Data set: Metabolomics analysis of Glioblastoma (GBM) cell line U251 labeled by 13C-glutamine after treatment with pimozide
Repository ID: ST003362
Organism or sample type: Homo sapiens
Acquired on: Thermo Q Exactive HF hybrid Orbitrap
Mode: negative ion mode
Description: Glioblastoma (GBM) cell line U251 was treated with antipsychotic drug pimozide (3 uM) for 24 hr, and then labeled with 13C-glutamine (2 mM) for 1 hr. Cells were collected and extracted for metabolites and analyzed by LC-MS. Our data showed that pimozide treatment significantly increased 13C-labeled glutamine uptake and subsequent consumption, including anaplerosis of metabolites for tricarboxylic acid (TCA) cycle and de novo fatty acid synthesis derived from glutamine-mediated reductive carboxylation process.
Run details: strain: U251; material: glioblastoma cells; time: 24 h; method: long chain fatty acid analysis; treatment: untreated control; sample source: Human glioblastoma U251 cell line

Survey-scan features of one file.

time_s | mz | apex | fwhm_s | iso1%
594 | 333.136 | 9.8e5 | 9 | -
594 | 553.285 | 9.1e5 | 7 | -
594 | 265.148 | 6.3e7 | 7 | 14
594 | 267.141 | 2.4e6 | 7 | 15
594 | 531.303 | 1.9e6 | 5 | 29
594 | 271.228 | 8.5e5 | 3 | 19
594 | 758.468 | 6.8e5 | 3 | 39
595 | 538.315 | 3.2e6 | 3 | 28
595 | 552.331 | 2.3e6 | 3 | 29
595 | 598.383 | 5.5e5 | 2 | 38
596 | 408.258 | 4.0e5 | 3 | 28
596 | 569.274 | 1.6e6 | 3 | 28
597 | 313.079 | 7.8e5 | 4 | 27
598 | 571.167 | 7.9e5 | 4 | 31
601 | 277.145 | 1.7e6 | 3 | 17
603 | 322.167 | 4.3e5 | 3 | 29
603 | 569.275 | 7.6e5 | 3 | 30
604 | 185.155 | 1.1e6 | 3 | 12
606 | 311.169 | 8.5e5 | 5 | 19
607 | 538.315 | 4.7e5 | 3 | 29
607 | 597.306 | 3.5e5 | 3 | 30
609 | 569.274 | 6.8e5 | 3 | 26
610 | 510.321 | 3.9e5 | 3 | 28
610 | 500.279 | 5.8e6 | 3 | 29
611 | 383.329 | 9.4e5 | 3 | 25
612 | 524.279 | 3.1e6 | 3 | 30
613 | 535.352 | 6.5e5 | 3 | -
613 | 549.368 | 4.3e5 | 3 | -
613 | 588.332 | 1.4e6 | 3 | 32
613 | 602.348 | 9.8e5 | 3 | 34
613 | 371.245 | 4.2e5 | 3 | 23
615 | 393.287 | 9.7e5 | 3 | 22
615 | 379.271 | 8.5e5 | 3 | 22
615 | 479.242 | 9.4e5 | 3 | 24
616 | 476.279 | 3.6e5 | 5 | 27
617 | 233.155 | 2.1e6 | 4 | 16
618 | 269.213 | 1.2e6 | 3 | 18
619 | 297.153 | 6.6e6 | 5 | 18
619 | 185.155 | 3.4e6 | 3 | 12
619 | 564.332 | 9.0e5 | 6 | 31
619 | 578.348 | 6.1e5 | 6 | 34
620 | 452.279 | 1.1e6 | 3 | 24
620 | 452.315 | 8.8e5 | 3 | 26
620 | 466.331 | 5.6e5 | 3 | 26
621 | 271.228 | 9.8e5 | 3 | 18
623 | 311.169 | 2.7e6 | 11 | 20
623 | 374.140 | 5.2e5 | 3 | 25
624 | 540.331 | 5.0e6 | 3 | 28
624 | 554.348 | 3.6e6 | 3 | 29
624 | 500.279 | 2.0e7 | 3 | -
624 | 323.187 | 6.3e5 | 21 | 21
624 | 600.205 | 4.2e5 | 3 | 41
624 | 501.282 | 5.6e6 | 3 | 18
624 | 568.267 | 4.9e5 | 3 | 35
624 | 582.282 | 4.1e5 | 3 | -
626 | 524.279 | 1.2e7 | 3 | 30
627 | 271.228 | 5.8e5 | 3 | 18
627 | 588.332 | 4.9e6 | 3 | 33
627 | 602.347 | 3.4e6 | 3 | 34
629 | 619.291 | 1.5e6 | 3 | 32
629 | 626.348 | 7.5e5 | 2 | 34
629 | 243.197 | 6.7e5 | 3 | 17
629 | 612.333 | 1.1e6 | 3 | 35
629 | 552.331 | 6.1e5 | 3 | 31
629 | 566.348 | 4.3e5 | 3 | 30
632 | 329.155 | 5.1e5 | 3 | 25
632 | 311.169 | 2.8e6 | 5 | 20
633 | 269.213 | 9.6e5 | 12 | 18
633 | 526.294 | 1.5e6 | 3 | 31
634 | 496.269 | 7.7e5 | 4 | 27
634 | 630.389 | 3.1e6 | 3 | 39
634 | 495.318 | 5.1e5 | 3 | -
634 | 509.334 | 4.5e5 | 3 | 29
635 | 355.261 | 3.6e5 | 3 | 18
635 | 271.228 | 1.2e6 | 3 | 17
636 | 636.391 | 4.0e5 | 2 | 37
638 | 571.290 | 7.9e5 | 3 | 28
638 | 595.290 | 4.6e5 | 9 | 30
638 | 452.279 | 5.9e6 | 3 | 24
638 | 321.175 | 6.0e5 | 4 | 17
640 | 257.213 | 7.7e5 | 3 | 17
641 | 255.233 | 6.7e5 | 4 | -
641 | 458.349 | 3.7e5 | 3 | 30
641 | 444.333 | 6.1e5 | 3 | 28
642 | 540.331 | 2.2e7 | 3 | 29
642 | 554.347 | 1.6e7 | 3 | 29
642 | 537.332 | 1.0e6 | 3 | 27
642 | 622.336 | 6.8e5 | 4 | 32
642 | 612.263 | 6.2e5 | 3 | 38
642 | 480.310 | 4.5e5 | 3 | 25
642 | 481.257 | 8.4e5 | 3 | 25
642 | 608.316 | 3.6e5 | 4 | -
644 | 388.156 | 1.2e7 | 3 | 26
644 | 409.344 | 1.4e6 | 3 | 27
647 | 388.344 | 1.4e6 | 3 | 25
647 | 374.328 | 1.2e6 | 3 | 23
647 | 402.360 | 6.9e5 | 3 | 26
647 | 526.294 | 5.1e6 | 3 | 29
648 | 619.291 | 5.6e6 | 3 | 32
648 | 389.159 | 2.1e6 | 3 | 16
648 | 199.171 | 4.3e5 | 4 | 13
649 | 271.228 | 6.0e5 | 3 | 19
649 | 269.212 | 8.3e5 | 4 | -
649 | 478.331 | 1.5e6 | 3 | 27
649 | 481.258 | 4.1e5 | 3 | 26
649 | 492.346 | 9.3e5 | 3 | 29
650 | 279.163 | 6.4e5 | 4 | 16
650 | 614.349 | 9.6e5 | 3 | 37
651 | 628.364 | 6.4e5 | 3 | 35
651 | 643.291 | 4.1e5 | 3 | 34
653 | 221.155 | 2.0e6 | 3 | 15
653 | 277.145 | 1.2e6 | 3 | -
653 | 479.298 | 6.1e5 | 3 | 18
654 | 478.295 | 2.3e6 | 3 | -
654 | 502.294 | 6.8e5 | 3 | 29
654 | 622.375 | 3.7e5 | 3 | 35
655 | 388.156 | 3.1e7 | 3 | 27
655 | 777.321 | 1.0e6 | 2 | 51
655 | 451.151 | 4.3e5 | 3 | 28
655 | 502.149 | 3.9e5 | 3 | 30
655 | 506.092 | 3.6e5 | 3 | 40
655 | 528.273 | 8.9e5 | 2 | 28
656 | 552.273 | 5.1e5 | 2 | 32
657 | 580.363 | 3.4e6 | 3 | 32
657 | 566.348 | 5.1e6 | 3 | 29
657 | 590.347 | 7.4e5 | 3 | 35
657 | 526.294 | 5.4e5 | 3 | -
657 | 604.363 | 5.2e5 | 3 | -
658 | 269.212 | 7.0e5 | 4 | -
658 | 496.269 | 3.2e6 | 5 | 25
658 | 492.347 | 4.4e5 | 3 | 29
659 | 478.331 | 7.0e5 | 3 | 26
660 | 297.244 | 4.1e5 | 5 | 20
661 | 502.294 | 4.8e5 | 3 | 28
661 | 621.306 | 4.6e5 | 4 | 34
661 | 608.356 | 3.6e5 | 3 | 32
662 | 526.352 | 8.5e6 | 3 | 28
662 | 571.290 | 5.5e6 | 4 | 28
662 | 540.367 | 5.5e6 | 3 | 30
662 | 573.296 | 4.2e5 | 3 | -
663 | 662.406 | 4.1e5 | 3 | 39
664 | 284.223 | 4.1e6 | 3 | 17
664 | 280.167 | 5.3e5 | 4 | -
664 | 381.229 | 4.6e5 | 3 | 24
665 | 279.164 | 3.7e6 | 4 | -
667 | 309.175 | 3.1e6 | 4 | 16
667 | 243.197 | 6.2e5 | 4 | -
667 | 271.228 | 1.6e6 | 3 | 18
667 | 436.284 | 9.3e6 | 3 | 23
668 | 521.334 | 3.4e5 | 4 | -
668 | 281.249 | 6.6e5 | 3 | 21
668 | 470.349 | 9.4e5 | 3 | 29
668 | 484.365 | 5.2e5 | 3 | 29
669 | 269.212 | 8.1e5 | 4 | 19
670 | 343.171 | 1.6e6 | 3 | 25
670 | 478.295 | 1.1e7 | 3 | 26
670 | 524.336 | 2.8e6 | 5 | 29
670 | 538.352 | 1.8e6 | 5 | 30
671 | 526.295 | 1.9e6 | 2 | 31
671 | 522.284 | 1.8e6 | 5 | 28
672 | 537.368 | 5.4e5 | 3 | -
672 | 551.383 | 3.6e5 | 3 | 32
673 | 634.334 | 3.5e5 | 4 | 33
673 | 563.348 | 8.8e5 | 3 | 30
673 | 648.351 | 6.3e5 | 4 | 35
673 | 566.348 | 2.1e7 | 3 | 30
673 | 580.363 | 1.4e7 | 3 | 31
673 | 506.325 | 3.5e5 | 3 | 27
674 | 512.336 | 6.0e5 | 3 | 28
674 | 638.278 | 5.2e5 | 4 | -
675 | 297.244 | 1.2e6 | 8 | 20
675 | 502.294 | 1.3e6 | 3 | 28
677 | 600.389 | 1.3e6 | 3 | 32
677 | 614.405 | 8.1e5 | 3 | 35
677 | 389.177 | 4.1e5 | 3 | 28
678 | 597.306 | 5.2e6 | 4 | 29
678 | 343.171 | 4.9e6 | 3 | 26
679 | 528.310 | 3.5e6 | 3 | 30
679 | 590.347 | 9.4e5 | 3 | 36
679 | 604.363 | 6.3e5 | 3 | 34
679 | 248.582 | 3.5e5 | 33 | -
679 | 248.080 | 1.2e6 | 33 | -
679 | 497.168 | 6.3e5 | 41 | -
680 | 312.172 | 3.9e6 | 8 | -
680 | 393.172 | 4.7e5 | 14 | -
680 | 199.171 | 1.7e7 | 3 | 14
681 | 311.169 | 2.1e7 | 8 | -
681 | 699.420 | 2.4e6 | 3 | 36
681 | 685.404 | 2.1e6 | 3 | 38
681 | 313.165 | 7.4e5 | 8 | 22
681 | 379.157 | 4.2e5 | 9 | -
682 | 616.364 | 5.8e5 | 3 | 36
682 | 630.380 | 4.3e5 | 3 | -
683 | 557.311 | 4.2e5 | 3 | 28
684 | 269.212 | 1.1e6 | 6 | -
685 | 566.347 | 6.3e5 | 3 | 30
686 | 580.363 | 4.2e5 | 3 | 32
686 | 223.171 | 8.1e5 | 3 | 16
688 | 343.171 | 1.3e7 | 3 | 26
688 | 528.273 | 3.8e5 | 3 | 30
688 | 389.177 | 9.7e5 | 3 | 29
688 | 621.307 | 5.2e6 | 3 | 32
689 | 325.185 | 9.7e6 | 30 | 20
689 | 507.273 | 6.0e5 | 4 | -
689 | 465.344 | 5.1e5 | 3 | -
689 | 451.328 | 6.6e5 | 3 | 26
691 | 483.273 | 4.7e5 | 4 | -
691 | 566.385 | 1.7e6 | 3 | 32
692 | 552.367 | 2.8e6 | 3 | 31
692 | 650.407 | 3.5e5 | 3 | -
692 | 528.310 | 1.0e7 | 3 | 31
693 | 235.171 | 8.0e5 | 3 | -
693 | 523.287 | 1.8e6 | 6 | 19
694 | 271.228 | 3.4e6 | 3 | 17
694 | 531.273 | 6.9e5 | 3 | 30
694 | 522.284 | 6.6e6 | 6 | -
694 | 555.274 | 6.6e5 | 3 | 31
695 | 616.364 | 2.1e6 | 2 | 35
695 | 630.379 | 1.3e6 | 3 | 34
696 | 343.171 | 1.4e6 | 3 | 27
696 | 354.204 | 3.7e5 | 5 | -
696 | 462.300 | 2.7e6 | 6 | 25
697 | 353.201 | 1.9e6 | 5 | -
699 | 564.368 | 4.3e5 | 6 | -
700 | 679.310 | 3.8e5 | 5 | 34
700 | 597.306 | 1.7e7 | 5 | 30
700 | 550.352 | 7.5e5 | 6 | -
700 | 213.186 | 4.9e5 | 9 | -
701 | 386.292 | 4.2e5 | 3 | 25
701 | 372.276 | 7.4e5 | 3 | 23
701 | 592.363 | 4.2e5 | 3 | -
702 | 537.328 | 1.1e6 | 3 | 28
702 | 551.344 | 1.1e6 | 3 | 27
703 | 507.273 | 4.7e5 | 4 | -
703 | 299.260 | 1.1e6 | 3 | 21
705 | 528.273 | 6.3e5 | 4 | 28
706 | 504.310 | 6.8e5 | 3 | 30
706 | 250.145 | 1.3e7 | 3 | 16
706 | 552.273 | 4.4e5 | 3 | 33
707 | 295.228 | 3.6e5 | 11 | -
707 | 335.190 | 9.7e5 | 4 | 18
708 | 703.310 | 3.4e5 | 4 | 36
708 | 621.307 | 1.3e7 | 4 | 32
708 | 434.238 | 3.8e5 | 3 | 27
709 | 725.435 | 4.3e5 | 6 | 40
709 | 711.420 | 4.3e5 | 6 | 40
710 | 480.310 | 1.3e6 | 3 | 26
710 | 592.363 | 7.5e5 | 3 | 32
710 | 606.379 | 4.6e5 | 3 | 35
711 | 269.212 | 8.9e5 | 4 | -
711 | 480.347 | 1.5e6 | 3 | 28
711 | 494.362 | 8.9e5 | 3 | 28
711 | 647.322 | 3.7e5 | 4 | 36
712 | 450.300 | 3.9e5 | 3 | 25
713 | 483.273 | 1.2e6 | 4 | 25
713 | 568.363 | 6.8e5 | 3 | 30
713 | 582.379 | 4.1e5 | 3 | 32
714 | 205.160 | 2.2e6 | 7 | 16
716 | 397.227 | 1.2e6 | 4 | -
717 | 665.425 | 7.2e5 | 3 | -
717 | 664.422 | 1.9e6 | 3 | -
717 | 249.150 | 1.0e6 | 5 | 9
717 | 347.172 | 2.4e6 | 9 | 26
717 | 361.188 | 1.4e6 | 9 | 25
717 | 362.238 | 6.6e5 | 4 | 20
717 | 585.305 | 5.0e5 | 4 | 30
718 | 301.167 | 7.8e5 | 9 | -
719 | 299.260 | 2.0e6 | 8 | 19
719 | 676.423 | 3.6e5 | 3 | 38
720 | 225.187 | 1.3e6 | 3 | 15
721 | 407.302 | 1.7e6 | 3 | 23
721 | 421.318 | 1.6e6 | 3 | 25
721 | 658.421 | 5.5e5 | 3 | 42
722 | 299.202 | 1.6e6 | 3 | 22
722 | 269.213 | 1.3e6 | 4 | 18
723 | 353.217 | 4.4e5 | 4 | 23
723 | 556.306 | 4.4e5 | 3 | 31
723 | 361.260 | 6.0e5 | 3 | 22
723 | 347.244 | 3.5e5 | 3 | 21
724 | 339.201 | 7.5e5 | 4 | 21
724 | 572.301 | 3.7e5 | 5 | 30
724 | 342.266 | 3.6e5 | 3 | 21
724 | 377.292 | 2.9e6 | 3 | 22
724 | 391.307 | 2.8e6 | 3 | 24
725 | 361.167 | 5.0e5 | 5 | 17
725 | 293.180 | 2.2e7 | 6 | 16
725 | 433.141 | 1.1e6 | 3 | 27
725 | 441.254 | 6.4e5 | 4 | 22
726 | 623.322 | 4.2e5 | 4 | 33
726 | 299.260 | 2.0e6 | 3 | 20
726 | 297.244 | 1.6e6 | 3 | 20
727 | 402.360 | 4.9e5 | 3 | -
727 | 416.375 | 4.8e5 | 3 | 27
728 | 213.187 | 7.9e5 | 8 | 15
728 | 480.310 | 9.5e6 | 3 | 26
729 | 664.422 | 1.9e6 | 3 | 39
729 | 349.124 | 8.4e5 | 3 | 26
729 | 371.245 | 6.0e5 | 3 | -
729 | 385.260 | 6.9e5 | 3 | 25
730 | 530.325 | 1.5e6 | 3 | 31
730 | 225.186 | 9.0e5 | 3 | 15
730 | 323.190 | 8.2e5 | 7 | 18
731 | 513.320 | 4.7e5 | 3 | 30
731 | 540.337 | 4.7e5 | 3 | 34
731 | 523.349 | 9.7e6 | 3 | 30
731 | 537.365 | 8.3e6 | 3 | 30
731 | 568.363 | 4.0e6 | 3 | 31
731 | 582.379 | 2.5e6 | 3 | 32
731 | 520.349 | 8.4e5 | 3 | 30
731 | 477.344 | 5.5e5 | 3 | 27
731 | 596.335 | 4.5e5 | 2 | 32
731 | 567.376 | 3.6e5 | 3 | -
731 | 605.353 | 3.7e5 | 3 | -
732 | 433.141 | 2.4e6 | 3 | 26
732 | 647.322 | 1.5e6 | 4 | 32
732 | 554.326 | 4.4e5 | 3 | 33
733 | 509.289 | 1.9e6 | 4 | 28
733 | 299.260 | 5.1e5 | 3 | 20
733 | 249.186 | 1.5e6 | 3 | 18
733 | 563.345 | 3.6e5 | 3 | 32
733 | 692.417 | 4.1e5 | 20 | 37
735 | 397.308 | 7.7e5 | 3 | 24
737 | 213.187 | 2.6e6 | 3 | 14
737 | 225.186 | 8.2e5 | 3 | 16
738 | 297.244 | 2.0e6 | 7 | 19
738 | 524.300 | 1.2e6 | 6 | 28
738 | 271.228 | 1.7e6 | 3 | 18
738 | 339.200 | 9.1e5 | 9 | 23
740 | 372.161 | 7.1e5 | 4 | 25
741 | 299.260 | 4.1e5 | 3 | 20
742 | 690.438 | 1.7e6 | 3 | 39
742 | 237.186 | 3.8e5 | 3 | -
742 | 635.322 | 6.8e5 | 3 | 34
744 | 530.325 | 4.4e6 | 3 | 30
744 | 269.212 | 1.0e6 | 3 | 18
744 | 295.228 | 5.1e5 | 3 | 20
744 | 249.186 | 5.6e5 | 3 | 17
745 | 325.185 | 1.8e7 | 8 | 21
745 | 393.172 | 5.8e5 | 8 | 22
745 | 381.247 | 5.7e5 | 3 | 26
746 | 285.244 | 3.4e5 | 3 | 19
746 | 599.321 | 3.9e6 | 4 | 30
747 | 618.379 | 1.1e6 | 3 | 38
747 | 632.395 | 6.4e5 | 3 | 37
747 | 388.156 | 6.0e5 | 3 | 27
747 | 225.186 | 2.3e6 | 3 | -
748 | 623.322 | 1.1e6 | 5 | -
748 | 226.190 | 3.6e5 | 3 | -
748 | 624.326 | 3.9e5 | 5 | -
748 | 372.161 | 5.4e5 | 3 | 27
748 | 241.160 | 2.1e6 | 4 | 19
750 | 415.322 | 2.4e6 | 3 | 29
750 | 461.328 | 1.1e6 | 3 | 30
751 | 554.384 | 3.1e6 | 3 | 31
751 | 568.399 | 1.8e6 | 3 | 32
751 | 506.325 | 8.8e5 | 3 | -
752 | 690.438 | 1.6e6 | 3 | 40
752 | 344.281 | 4.6e5 | 3 | 22
753 | 299.260 | 4.4e5 | 3 | 20
754 | 237.186 | 4.5e5 | 3 | 18
754 | 433.318 | 4.5e5 | 6 | -
754 | 447.333 | 3.7e5 | 6 | 26
754 | 297.244 | 1.3e6 | 4 | 20
754 | 510.292 | 1.1e6 | 5 | 24
754 | 595.382 | 3.4e5 | 3 | -
755 | 594.379 | 1.0e6 | 3 | -
755 | 509.289 | 3.9e6 | 5 | -
755 | 608.394 | 6.0e5 | 3 | -
756 | 241.160 | 7.6e5 | 3 | 20
756 | 464.315 | 9.1e6 | 3 | 25
756 | 532.302 | 3.6e5 | 3 | 28
757 | 466.321 | 3.9e5 | 3 | 13
758 | 387.276 | 1.5e6 | 3 | 22
758 | 373.260 | 1.4e6 | 3 | 24
758 | 553.370 | 8.1e5 | 4 | -
759 | 623.322 | 4.8e5 | 3 | 27
759 | 552.367 | 2.7e6 | 4 | -
759 | 566.384 | 1.5e6 | 4 | 31
760 | 563.381 | 7.8e5 | 6 | 32
760 | 549.365 | 1.0e6 | 6 | 32
760 | 368.281 | 5.5e5 | 3 | 25
761 | 388.156 | 1.2e6 | 3 | 27
761 | 533.288 | 4.4e5 | 3 | 31
762 | 524.300 | 9.8e6 | 7 | 27
762 | 546.281 | 6.9e5 | 7 | 27
763 | 297.244 | 1.1e6 | 4 | -
763 | 367.216 | 8.5e5 | 6 | -
764 | 387.276 | 4.2e5 | 3 | 22
764 | 373.260 | 3.6e5 | 3 | -
764 | 388.253 | 1.5e6 | 5 | 24
765 | 628.421 | 3.7e5 | 3 | 32
767 | 506.289 | 4.5e5 | 3 | 26
767 | 227.202 | 4.8e5 | 4 | 14
767 | 433.318 | 3.8e5 | 3 | 25
767 | 312.255 | 5.0e5 | 3 | 20
767 | 319.228 | 4.7e5 | 3 | 23
768 | 699.248 | 4.0e5 | 6 | 43
768 | 599.321 | 2.3e7 | 7 | 30
768 | 667.309 | 5.4e5 | 8 | -
769 | 387.276 | 1.6e6 | 3 | 23
